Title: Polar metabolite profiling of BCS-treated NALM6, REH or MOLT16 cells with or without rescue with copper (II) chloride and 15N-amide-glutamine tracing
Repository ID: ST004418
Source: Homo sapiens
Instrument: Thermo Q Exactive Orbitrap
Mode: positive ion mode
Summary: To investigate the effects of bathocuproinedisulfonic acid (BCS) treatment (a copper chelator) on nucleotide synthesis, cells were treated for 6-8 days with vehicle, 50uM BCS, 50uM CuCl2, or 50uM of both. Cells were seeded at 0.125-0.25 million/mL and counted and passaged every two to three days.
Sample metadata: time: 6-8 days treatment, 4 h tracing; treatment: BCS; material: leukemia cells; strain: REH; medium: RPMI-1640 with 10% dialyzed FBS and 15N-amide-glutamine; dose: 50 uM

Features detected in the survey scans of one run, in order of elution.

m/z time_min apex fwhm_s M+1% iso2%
170.118 6.54 1.1e5 83 - -
518.034 6.54 1.1e5 26 - -
393.290 6.54 9.5e4 90 - -
103.052 6.54 9.1e4 28 - -
506.257 6.54 8.9e4 50 - -
95.060 6.54 7.7e4 22 - -
262.091 6.56 7.3e5 55 11 -
212.056 6.56 4.6e5 34 - -
232.094 6.56 3.8e5 50 - -
557.117 6.56 7.5e4 10 - -
217.082 6.59 7.4e5 51 10 -
445.108 6.59 5.2e5 64 - -
172.116 6.59 1.0e5 79 - -
208.170 6.59 7.5e4 42 - -
197.056 6.61 4.2e5 44 - -
197.045 6.61 9.0e4 15 - -
89.997 6.61 8.8e4 13 - -
177.087 6.64 2.9e5 19 - -
128.144 6.64 1.4e5 63 - -
831.907 6.64 9.0e4 22 - -
373.279 6.64 8.0e4 20 - -
155.048 6.66 3.2e5 19 - -
218.066 6.66 2.2e5 22 - -
436.930 6.66 2.1e5 41 - -
869.939 6.66 7.7e4 22 - -
336.325 6.66 7.5e4 23 - -
146.045 6.68 7.8e5 19 - -
225.087 6.68 6.1e5 26 - -
152.057 6.68 4.6e5 20 - -
239.139 6.68 3.6e5 74 - -
187.072 6.68 3.4e5 45 - -
153.054 6.68 1.9e5 22 - -
274.081 6.68 1.8e5 29 - -
414.033 6.68 9.7e4 10 - -
369.091 6.68 8.0e4 22 - -
664.455 6.68 7.8e4 10 - -
167.045 6.68 6.9e4 12 - -
410.072 6.71 7.8e5 7 - -
428.083 6.71 5.8e5 7 - -
380.090 6.71 4.9e5 25 21 -
293.097 6.71 4.5e5 6 - -
817.930 6.71 4.2e5 76 38 -
263.087 6.71 3.1e5 4 - -
87.044 6.71 3.0e5 13 - -
166.071 6.71 3.0e5 71 - -
185.056 6.71 2.3e5 45 - -
128.034 6.71 2.1e5 25 - -
258.060 6.71 2.0e5 29 - -
459.974 6.71 1.6e5 39 - -
180.051 6.71 1.5e5 18 - -
274.102 6.71 1.4e5 39 - -
169.061 6.71 9.2e4 19 - -
303.081 6.71 7.1e4 12 - -
420.955 6.73 5.8e5 60 18 -
696.947 6.73 8.4e4 19 - -
170.045 6.73 7.6e4 28 - -
561.073 6.76 1.7e5 53 - -
496.939 6.76 1.5e5 20 - -
300.118 6.76 9.0e4 44 - -
90.659 6.76 7.1e4 22 - -
123.041 6.76 7.0e4 42 - -
90.547 6.78 2.6e5 77 - -
446.111 6.78 1.1e5 61 - -
198.077 6.78 7.3e4 21 - -
200.103 6.81 1.4e5 45 - -
341.046 6.81 1.3e5 44 - -
205.082 6.81 1.0e5 68 - -
493.120 6.81 9.4e4 18 - -
476.015 6.81 8.6e4 10 - -
287.123 6.81 7.4e4 10 - -
207.061 6.81 7.3e4 29 - -
460.042 6.83 4.7e5 31 20 -
203.139 6.83 2.0e5 21 - -
150.076 6.83 1.4e5 23 - -
102.128 6.83 1.3e5 32 - -
164.067 6.83 7.7e4 18 - -
127.039 6.83 7.2e4 15 - -
178.123 6.85 2.5e5 29 - -
182.045 6.85 2.4e5 21 - -
630.046 6.85 2.0e5 29 - -
410.100 6.85 1.5e5 22 - -
836.908 6.88 8.2e5 26 - -
300.068 6.88 4.4e5 19 12 -
852.883 6.88 2.4e5 26 41 -
838.906 6.88 2.0e5 28 37 -
134.081 6.88 1.8e5 22 - -
345.085 6.88 1.5e5 47 - -
246.108 6.88 9.5e4 25 - -
200.056 6.90 1.6e5 22 - -
557.117 6.90 1.3e5 18 - -
252.047 6.90 1.2e5 29 - -
258.071 6.93 3.8e5 18 - -
236.089 6.93 1.1e5 16 - -
202.119 6.95 2.3e5 50 - -
104.047 6.95 8.5e4 16 - -
355.146 6.98 3.6e5 13 - -
438.123 6.98 3.3e5 38 - -
837.911 6.98 2.9e5 28 - -
232.042 6.98 1.6e5 32 - -
858.892 6.98 9.2e4 15 - -
